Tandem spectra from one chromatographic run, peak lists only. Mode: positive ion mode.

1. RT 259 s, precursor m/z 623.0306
125.9909 13
267.9406 10
269.9363 21
287.9471 13
289.9436 26
311.9478 11
331.9532 35
333.9499 11
351.9604 25
353.9553 18
373.9641 10
393.9711 64
413.9773 37
415.9726 31
455.9875 40
475.9946 49
477.9899 70
540.0070 100

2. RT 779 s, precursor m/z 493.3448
86.0966 9
104.1068 58
184.0730 100
196.0727 3
493.3456 7

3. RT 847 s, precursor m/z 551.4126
86.0964 5
144.1017 5
184.0730 50
236.1489 100

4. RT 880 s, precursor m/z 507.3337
86.0961 14
104.1065 100
124.9994 12
184.0723 43

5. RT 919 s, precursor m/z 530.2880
81.0692 3
118.0864 10
236.1486 100
528.4258 12

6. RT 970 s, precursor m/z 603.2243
482.2094 4
499.2110 33
527.2064 22
603.2222 100

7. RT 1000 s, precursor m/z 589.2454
472.2242 4
485.2333 11
529.2233 18
589.2419 100

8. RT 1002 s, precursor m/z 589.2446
471.2178 3
485.2324 12
529.2231 16
589.2429 100

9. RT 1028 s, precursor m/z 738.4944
83.0854 7
95.0860 13
135.1162 4
184.0736 100
269.2119 13
553.4815 53
738.4886 39

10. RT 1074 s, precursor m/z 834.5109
86.0964 4
111.0438 2
184.0732 100
249.1844 10
277.1801 51
617.4779 8
649.5016 6
802.4861 6
834.5087 24

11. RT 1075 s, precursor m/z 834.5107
86.0967 3
111.0434 3
184.0732 100
203.1798 3
249.1846 13
277.1796 64
617.4765 7
649.5015 8
802.4814 6
834.5104 30

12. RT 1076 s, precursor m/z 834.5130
86.0966 3
125.0001 3
137.0596 17
184.0731 100
249.1853 14
277.1799 71
341.3054 5
617.4772 9
649.5048 9
802.4833 8
834.5108 33

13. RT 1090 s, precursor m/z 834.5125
86.0966 4
111.0440 4
137.0594 23
138.0638 3
184.0731 100
231.1749 11
249.1850 21
277.1794 100
341.3049 6
617.4778 13
649.5032 12
802.4830 11
834.5096 43

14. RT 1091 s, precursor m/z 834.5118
86.0964 3
111.0450 3
137.0598 21
184.0732 100
203.1789 4
231.1741 10
249.1848 20
277.1799 94
341.3061 6
617.4784 12
649.5014 11
802.4857 9
834.5095 43

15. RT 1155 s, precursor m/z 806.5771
86.0963 3
184.0727 100
196.0728 11

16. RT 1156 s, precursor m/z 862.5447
86.0964 5
137.0590 17
184.0729 83
305.2105 100
645.5052 14
830.5189 9
862.5415 56

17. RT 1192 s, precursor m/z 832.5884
104.1068 30
132.1012 15
184.0730 100
220.0376 8
746.5192 5
786.5490 8
832.5876 65

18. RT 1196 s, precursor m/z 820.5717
104.1066 38
132.1014 14
184.0726 100
818.5999 6
820.5690 34

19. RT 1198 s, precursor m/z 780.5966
86.0964 4
124.9997 3
184.0729 100
196.0729 7
762.5865 16
780.5936 5

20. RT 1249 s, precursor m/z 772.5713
104.1065 100
105.1099 6
132.1012 36
184.0724 99
444.3324 2
770.6006 12
772.5690 81

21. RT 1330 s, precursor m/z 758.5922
86.0959 4
184.0725 93
236.1479 42
474.3785 32
520.3618 23
758.5897 100

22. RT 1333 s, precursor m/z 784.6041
86.0959 3
184.0724 100
236.1486 12
784.6069 40

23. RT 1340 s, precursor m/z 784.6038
81.0693 4
184.0727 100
236.1489 12
500.3992 5
784.6066 37

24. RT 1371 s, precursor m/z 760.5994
101.0705 81
144.1015 4
184.0726 100
236.1487 22
474.3794 3
498.3781 15
758.5881 14
760.6041 62

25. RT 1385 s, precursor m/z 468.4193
83.0853 13
97.1014 17
109.1010 2
123.1162 3
135.1167 2
468.4216 100

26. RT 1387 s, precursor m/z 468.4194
83.0857 14
97.1013 17
109.1011 2
468.4213 100

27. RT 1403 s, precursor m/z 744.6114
86.0964 3
184.0727 100
460.3992 51
744.6110 66

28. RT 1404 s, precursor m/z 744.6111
86.0964 3
144.1008 4
184.0726 100
460.4000 56
744.6111 65

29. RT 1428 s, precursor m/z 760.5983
86.0964 3
124.9997 2
184.0728 100
236.1492 12
474.3789 6
522.3785 12
760.6003 41

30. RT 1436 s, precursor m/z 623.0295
184.0725 69
269.9334 10
331.9524 24
393.9698 31
540.0053 59
623.0304 100

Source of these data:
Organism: Orbicella faveolata
MS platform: impact II
Preparation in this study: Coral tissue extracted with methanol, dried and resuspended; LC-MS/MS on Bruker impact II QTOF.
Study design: Extracts of the stony coral Orbicella faveolata collected in the field at several reef sites and seasons, comparing corals healthy or affected by stony coral tissue loss disease (SCTLD). Some diseased corals were treated with amoxicillin, epoxy or both. The study explores metabolome differences linked to disease state and treatment.
Run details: material: coral tissue extract; time: Fall
Study: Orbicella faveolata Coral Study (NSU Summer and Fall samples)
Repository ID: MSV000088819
